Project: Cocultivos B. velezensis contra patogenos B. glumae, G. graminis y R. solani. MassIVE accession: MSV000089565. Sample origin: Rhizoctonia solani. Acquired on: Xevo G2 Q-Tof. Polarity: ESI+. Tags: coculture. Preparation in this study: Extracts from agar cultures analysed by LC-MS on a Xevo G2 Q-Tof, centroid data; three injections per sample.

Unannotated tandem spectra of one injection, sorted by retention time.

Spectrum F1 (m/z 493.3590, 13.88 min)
m/z:67.0589, h:6
m/z:109.1024, h:22
m/z:109.1121, h:6
m/z:127.1157, h:47
m/z:128.1205, h:10
m/z:327.0833, h:100
m/z:327.2601, h:19
m/z:383.1492, h:21
m/z:384.1521, h:9
m/z:393.1324, h:8

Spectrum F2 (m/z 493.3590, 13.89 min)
m/z:95.0844, h:6
m/z:109.1055, h:27
m/z:127.1150, h:35
m/z:214.0971, h:7
m/z:327.0853, h:100
m/z:327.2464, h:7
m/z:327.2654, h:28
m/z:328.0928, h:16
m/z:328.2626, h:13
m/z:383.1511, h:30

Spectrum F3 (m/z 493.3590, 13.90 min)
m/z:98.0369, h:24
m/z:116.0561, h:18
m/z:127.1169, h:23
m/z:174.1368, h:8
m/z:314.2096, h:7
m/z:327.0867, h:100
m/z:327.2600, h:16
m/z:328.0926, h:11
m/z:383.1497, h:21
m/z:439.1925, h:11

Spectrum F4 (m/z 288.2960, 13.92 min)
m/z:70.0685, h:18
m/z:88.0799, h:100
m/z:89.0851, h:12
m/z:102.0955, h:9
m/z:106.0894, h:57
m/z:124.0887, h:9
m/z:206.1626, h:11
m/z:247.0302, h:7
m/z:270.2781, h:9
m/z:288.2998, h:38

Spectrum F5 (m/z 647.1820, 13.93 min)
m/z:239.0881, h:1
m/z:267.0003, h:1
m/z:327.0823, h:1
m/z:383.1553, h:1
m/z:439.2093, h:2
m/z:495.2726, h:3
m/z:497.2691, h:1
m/z:647.1797, h:100

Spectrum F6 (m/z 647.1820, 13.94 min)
m/z:283.0554, h:1
m/z:327.0881, h:1
m/z:383.1507, h:1
m/z:439.2211, h:2
m/z:495.2703, h:2
m/z:496.2874, h:1
m/z:647.1786, h:100

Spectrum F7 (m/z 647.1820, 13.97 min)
m/z:124.0832, h:1
m/z:200.0709, h:1
m/z:327.0879, h:2
m/z:383.1382, h:2
m/z:439.2159, h:3
m/z:491.3220, h:1
m/z:495.2810, h:2
m/z:499.7115, h:1
m/z:620.9244, h:1
m/z:647.1801, h:100

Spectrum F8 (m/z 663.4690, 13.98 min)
m/z:327.0853, h:28
m/z:383.1495, h:52
m/z:384.1518, h:10
m/z:439.2125, h:74
m/z:440.2168, h:15
m/z:495.2759, h:100
m/z:496.2795, h:23
m/z:551.3419, h:10

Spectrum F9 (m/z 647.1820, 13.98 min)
m/z:174.1373, h:2
m/z:254.2531, h:3
m/z:327.0860, h:3
m/z:384.1653, h:2
m/z:439.2065, h:3
m/z:495.2691, h:7
m/z:518.3499, h:2
m/z:564.5703, h:3
m/z:628.4193, h:2
m/z:647.1797, h:100

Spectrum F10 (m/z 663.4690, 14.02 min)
m/z:327.0854, h:32
m/z:383.1472, h:50
m/z:384.1522, h:11
m/z:439.2105, h:82
m/z:440.2153, h:22
m/z:495.2761, h:100
m/z:496.2808, h:24
m/z:551.3345, h:11
m/z:552.3306, h:4

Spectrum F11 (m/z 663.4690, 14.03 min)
m/z:327.0862, h:32
m/z:328.0971, h:5
m/z:383.1503, h:60
m/z:384.1496, h:11
m/z:439.2130, h:88
m/z:440.2181, h:19
m/z:495.2750, h:100
m/z:496.2800, h:36
m/z:551.3444, h:13

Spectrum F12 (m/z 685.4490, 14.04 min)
m/z:81.0731, h:4
m/z:174.1300, h:4
m/z:213.9576, h:8
m/z:237.0277, h:8
m/z:249.9660, h:4
m/z:335.2252, h:13
m/z:341.1486, h:5
m/z:638.8771, h:6
m/z:670.4114, h:4
m/z:685.4477, h:100

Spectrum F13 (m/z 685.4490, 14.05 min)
m/z:159.1103, h:5
m/z:174.1352, h:13
m/z:189.1408, h:6
m/z:244.0514, h:6
m/z:350.1810, h:5
m/z:375.2939, h:10
m/z:537.2853, h:7
m/z:604.2031, h:7
m/z:649.4948, h:5
m/z:685.4529, h:100

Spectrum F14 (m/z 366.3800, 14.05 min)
m/z:88.0797, h:13
m/z:102.0935, h:7
m/z:116.1102, h:4
m/z:200.2059, h:4
m/z:284.3023, h:100
m/z:285.3062, h:20

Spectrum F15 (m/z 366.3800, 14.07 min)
m/z:81.0772, h:4
m/z:88.0779, h:13
m/z:95.0874, h:6
m/z:102.0966, h:10
m/z:116.1109, h:5
m/z:166.9942, h:7
m/z:200.2078, h:21
m/z:284.3016, h:100
m/z:285.3040, h:17
m/z:327.3592, h:5

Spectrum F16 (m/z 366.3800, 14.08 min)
m/z:88.0809, h:13
m/z:95.0902, h:8
m/z:102.0928, h:16
m/z:116.1118, h:7
m/z:165.9857, h:9
m/z:200.2067, h:41
m/z:256.2711, h:6
m/z:284.3019, h:100
m/z:285.2969, h:13
m/z:285.3155, h:8

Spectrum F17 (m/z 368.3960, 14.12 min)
m/z:81.0740, h:8
m/z:88.0812, h:22
m/z:95.0907, h:16
m/z:102.0946, h:19
m/z:116.1092, h:6
m/z:200.2055, h:100
m/z:201.2117, h:13
m/z:324.6707, h:16
m/z:326.9812, h:9
m/z:368.3976, h:97

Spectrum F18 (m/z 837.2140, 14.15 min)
m/z:147.0695, h:1
m/z:283.0557, h:1
m/z:284.0580, h:1
m/z:355.0789, h:1
m/z:837.2106, h:100

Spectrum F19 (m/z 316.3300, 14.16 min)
m/z:70.0669, h:21
m/z:71.0882, h:15
m/z:85.1056, h:16
m/z:88.0806, h:68
m/z:106.0896, h:47
m/z:106.0975, h:17
m/z:121.1039, h:12
m/z:126.1331, h:11
m/z:298.3271, h:11
m/z:316.3283, h:100

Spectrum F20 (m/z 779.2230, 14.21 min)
m/z:227.2124, h:3
m/z:283.0613, h:1
m/z:357.0713, h:1
m/z:371.2617, h:1
m/z:473.2965, h:1
m/z:480.4341, h:1
m/z:632.4193, h:1
m/z:651.4327, h:2
m/z:697.5864, h:1
m/z:779.2241, h:100

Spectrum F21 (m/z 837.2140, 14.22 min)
m/z:147.0694, h:1
m/z:283.0549, h:1
m/z:356.0819, h:1
m/z:837.2114, h:100

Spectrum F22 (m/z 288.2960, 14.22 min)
m/z:70.0664, h:35
m/z:71.0900, h:7
m/z:88.0775, h:100
m/z:89.0825, h:7
m/z:102.1004, h:12
m/z:106.0894, h:63
m/z:226.2559, h:20
m/z:244.2788, h:11
m/z:270.2938, h:9
m/z:288.2978, h:47

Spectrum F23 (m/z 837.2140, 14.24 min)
m/z:221.0874, h:1
m/z:283.0592, h:1
m/z:837.2114, h:100

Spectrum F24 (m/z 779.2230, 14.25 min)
m/z:83.0866, h:1
m/z:283.0502, h:1
m/z:301.0528, h:1
m/z:475.3507, h:1
m/z:543.2341, h:1
m/z:621.4929, h:1
m/z:664.3812, h:1
m/z:664.4469, h:1
m/z:762.5981, h:1
m/z:779.2212, h:100

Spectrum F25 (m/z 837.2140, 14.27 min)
m/z:356.0877, h:1
m/z:696.4811, h:1
m/z:837.2117, h:100

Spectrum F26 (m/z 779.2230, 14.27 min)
m/z:207.0403, h:3
m/z:267.0091, h:3
m/z:268.9821, h:2
m/z:269.9987, h:2
m/z:282.0659, h:2
m/z:341.0214, h:3
m/z:409.0973, h:2
m/z:417.2694, h:2
m/z:456.2428, h:2
m/z:779.2233, h:100

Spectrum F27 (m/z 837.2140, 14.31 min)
m/z:222.0941, h:1
m/z:269.0005, h:1
m/z:283.0543, h:1
m/z:343.0204, h:1
m/z:357.0742, h:1
m/z:837.2110, h:100

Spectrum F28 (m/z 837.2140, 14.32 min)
m/z:222.0864, h:1
m/z:283.0557, h:1
m/z:837.2125, h:100

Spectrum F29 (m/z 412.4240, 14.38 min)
m/z:212.2428, h:24
m/z:227.2047, h:6
m/z:230.2539, h:100
m/z:231.2580, h:12

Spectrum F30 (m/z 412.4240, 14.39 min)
m/z:212.2429, h:23
m/z:227.2087, h:13
m/z:230.2541, h:100
m/z:231.2579, h:11

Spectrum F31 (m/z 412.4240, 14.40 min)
m/z:212.2428, h:25
m/z:227.2081, h:11
m/z:230.2544, h:100
m/z:231.2570, h:12

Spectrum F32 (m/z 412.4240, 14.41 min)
m/z:212.2431, h:23
m/z:227.2071, h:11
m/z:230.2537, h:100
m/z:231.2577, h:9

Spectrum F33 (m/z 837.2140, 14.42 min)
m/z:73.0520, h:1
m/z:267.0047, h:1
m/z:281.0559, h:1
m/z:341.0248, h:1
m/z:355.0838, h:1
m/z:357.0807, h:1
m/z:476.0181, h:1
m/z:706.0695, h:1
m/z:752.4388, h:1
m/z:837.2109, h:100

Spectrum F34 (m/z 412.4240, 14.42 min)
m/z:212.2437, h:28
m/z:227.2058, h:11
m/z:230.2543, h:100
m/z:231.2569, h:14

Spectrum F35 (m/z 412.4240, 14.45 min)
m/z:212.2421, h:22
m/z:227.2059, h:11
m/z:230.2542, h:100
m/z:231.2564, h:11

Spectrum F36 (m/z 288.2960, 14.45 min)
m/z:70.0687, h:20
m/z:71.0731, h:9
m/z:71.0943, h:7
m/z:85.1055, h:8
m/z:88.0788, h:100
m/z:106.0896, h:96
m/z:190.1123, h:5
m/z:244.2725, h:7
m/z:270.3018, h:7
m/z:288.2984, h:58

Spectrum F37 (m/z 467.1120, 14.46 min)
m/z:72.0462, h:2
m/z:96.0804, h:3
m/z:109.1013, h:2
m/z:205.1473, h:2
m/z:230.2686, h:2
m/z:314.0953, h:5
m/z:319.2203, h:3
m/z:388.1626, h:3
m/z:422.2502, h:2
m/z:467.1104, h:100

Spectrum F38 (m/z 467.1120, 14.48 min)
m/z:93.0732, h:3
m/z:178.1218, h:2
m/z:268.0317, h:2
m/z:270.2449, h:3
m/z:355.1850, h:5
m/z:373.1786, h:3
m/z:418.7426, h:2
m/z:423.1873, h:3
m/z:441.3108, h:2
m/z:467.1106, h:100

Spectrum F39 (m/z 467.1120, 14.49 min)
m/z:105.0777, h:4
m/z:136.1157, h:2
m/z:228.2728, h:2
m/z:270.2905, h:3
m/z:298.3380, h:1
m/z:299.3262, h:2
m/z:344.0350, h:2
m/z:411.1973, h:2
m/z:458.1842, h:2
m/z:467.1113, h:100

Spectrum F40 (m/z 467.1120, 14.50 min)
m/z:108.0892, h:3
m/z:119.0881, h:3
m/z:149.1049, h:3
m/z:224.0554, h:3
m/z:272.2011, h:3
m/z:283.2373, h:3
m/z:304.7826, h:6
m/z:329.1910, h:3
m/z:354.6698, h:3
m/z:467.1151, h:100

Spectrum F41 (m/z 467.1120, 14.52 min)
m/z:88.0784, h:5
m/z:95.0897, h:7
m/z:107.0836, h:5
m/z:161.0942, h:7
m/z:181.0919, h:7
m/z:184.1158, h:5
m/z:215.1081, h:7
m/z:257.9385, h:5
m/z:296.2583, h:6
m/z:467.1147, h:100

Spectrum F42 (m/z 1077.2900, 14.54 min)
m/z:1076.3027, h:27
m/z:1077.2909, h:100
m/z:1077.7705, h:1

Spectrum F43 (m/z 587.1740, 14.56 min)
m/z:149.0721, h:2
m/z:162.9566, h:2
m/z:169.1095, h:2
m/z:205.0475, h:3
m/z:217.2019, h:1
m/z:237.0824, h:2
m/z:238.0847, h:2
m/z:239.0832, h:1
m/z:387.2198, h:2
m/z:587.1752, h:100

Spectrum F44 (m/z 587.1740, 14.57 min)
m/z:107.0911, h:1
m/z:183.1151, h:1
m/z:237.0846, h:2
m/z:238.0615, h:1
m/z:238.0813, h:1
m/z:239.0706, h:2
m/z:259.2516, h:1
m/z:385.2912, h:1
m/z:439.2298, h:1
m/z:587.1738, h:100

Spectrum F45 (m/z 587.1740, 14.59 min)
m/z:132.0811, h:1
m/z:199.0629, h:1
m/z:237.0831, h:1
m/z:238.0846, h:1
m/z:239.0833, h:2
m/z:240.0890, h:1
m/z:241.0879, h:1
m/z:465.4588, h:1
m/z:563.1696, h:1
m/z:587.1749, h:100

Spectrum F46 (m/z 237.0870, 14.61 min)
m/z:73.0500, h:100
m/z:74.0513, h:6
m/z:75.0472, h:13
m/z:88.0259, h:6
m/z:89.0456, h:10
m/z:91.0587, h:9
m/z:133.0187, h:23
m/z:178.9780, h:9
m/z:207.0746, h:22
m/z:209.0570, h:10

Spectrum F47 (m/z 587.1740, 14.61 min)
m/z:123.1182, h:1
m/z:148.0322, h:1
m/z:239.0794, h:1
m/z:277.1955, h:1
m/z:413.2744, h:1
m/z:417.1935, h:1
m/z:472.8459, h:1
m/z:513.1537, h:1
m/z:585.4763, h:1
m/z:587.1755, h:100

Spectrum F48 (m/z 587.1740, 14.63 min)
m/z:111.0780, h:2
m/z:157.1141, h:2
m/z:174.1259, h:2
m/z:236.1547, h:2
m/z:240.0820, h:3
m/z:337.2462, h:2
m/z:360.3311, h:2
m/z:577.4992, h:2
m/z:585.4849, h:14
m/z:587.1740, h:100

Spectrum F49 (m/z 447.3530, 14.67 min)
m/z:73.0496, h:7
m/z:101.0415, h:6
m/z:121.0317, h:10
m/z:147.0706, h:7
m/z:149.0285, h:100
m/z:150.0290, h:5
m/z:207.0402, h:6
m/z:295.6782, h:16
m/z:354.2056, h:5
m/z:447.3564, h:16

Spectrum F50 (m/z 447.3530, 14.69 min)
m/z:73.0489, h:10
m/z:74.0567, h:4
m/z:147.0711, h:23
m/z:149.0274, h:100
m/z:149.0706, h:6
m/z:150.0264, h:9
m/z:199.0588, h:5
m/z:207.0350, h:12
m/z:320.1457, h:5
m/z:447.3562, h:15

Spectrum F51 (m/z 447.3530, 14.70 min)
m/z:73.0486, h:24
m/z:105.0782, h:9
m/z:116.0553, h:8
m/z:147.0753, h:12
m/z:149.0281, h:100
m/z:149.0495, h:13
m/z:198.1364, h:10
m/z:313.7485, h:8
m/z:394.3376, h:8
m/z:447.3535, h:19

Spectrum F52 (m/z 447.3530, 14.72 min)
m/z:116.0556, h:11
m/z:145.0926, h:12
m/z:147.0722, h:34
m/z:149.0280, h:100
m/z:242.0514, h:10
m/z:326.9841, h:12
m/z:360.3367, h:17
m/z:364.1102, h:11
m/z:432.4137, h:11
m/z:447.3522, h:47

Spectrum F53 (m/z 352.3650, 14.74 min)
m/z:84.0863, h:1
m/z:86.0997, h:28
m/z:87.1057, h:2
m/z:140.1125, h:3
m/z:142.1274, h:1
m/z:170.9838, h:2
m/z:352.3652, h:100

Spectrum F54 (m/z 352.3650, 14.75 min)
m/z:81.0721, h:1
m/z:84.0850, h:2
m/z:86.1004, h:28
m/z:140.1098, h:1
m/z:156.1420, h:2
m/z:170.1659, h:2
m/z:212.0200, h:2
m/z:230.0192, h:1
m/z:352.3651, h:100

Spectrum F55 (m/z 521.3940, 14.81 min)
m/z:81.0737, h:14
m/z:95.0889, h:26
m/z:109.1056, h:42
m/z:127.1159, h:100
m/z:155.1484, h:18
m/z:327.2586, h:46
m/z:355.2918, h:100
m/z:356.2924, h:14
m/z:377.2750, h:17
m/z:521.3893, h:17

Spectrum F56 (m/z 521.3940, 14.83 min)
m/z:81.0746, h:19
m/z:85.1031, h:21
m/z:95.0889, h:32
m/z:109.1050, h:30
m/z:127.1153, h:100
m/z:147.0720, h:13
m/z:155.1490, h:24
m/z:327.2617, h:35
m/z:349.2485, h:11
m/z:355.2909, h:70

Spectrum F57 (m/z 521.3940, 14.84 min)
m/z:71.0885, h:17
m/z:81.0736, h:17
m/z:85.1061, h:24
m/z:127.1154, h:69
m/z:147.0634, h:23
m/z:155.1477, h:26
m/z:156.1525, h:22
m/z:278.7602, h:16
m/z:281.0665, h:16
m/z:355.2923, h:100

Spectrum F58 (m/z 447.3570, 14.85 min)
m/z:73.0467, h:40
m/z:116.0609, h:100
m/z:147.0715, h:90
m/z:149.0292, h:55
m/z:150.0489, h:71
m/z:189.1270, h:88
m/z:207.0326, h:65
m/z:324.9808, h:36
m/z:326.9968, h:37
m/z:344.1945, h:41

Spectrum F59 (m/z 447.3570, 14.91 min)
m/z:73.0515, h:11
m/z:147.0791, h:8
m/z:149.0492, h:28
m/z:176.0136, h:11
m/z:207.0399, h:11
m/z:208.0366, h:13
m/z:227.0392, h:10
m/z:268.0088, h:10
m/z:325.9876, h:11
m/z:447.3545, h:100

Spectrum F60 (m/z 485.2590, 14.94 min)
m/z:130.9982, h:7
m/z:186.0513, h:32
m/z:188.0476, h:11
m/z:200.0659, h:14
m/z:321.1744, h:9
m/z:323.1865, h:100
m/z:324.1892, h:13
m/z:325.1844, h:35
m/z:447.3527, h:55
m/z:485.2547, h:7
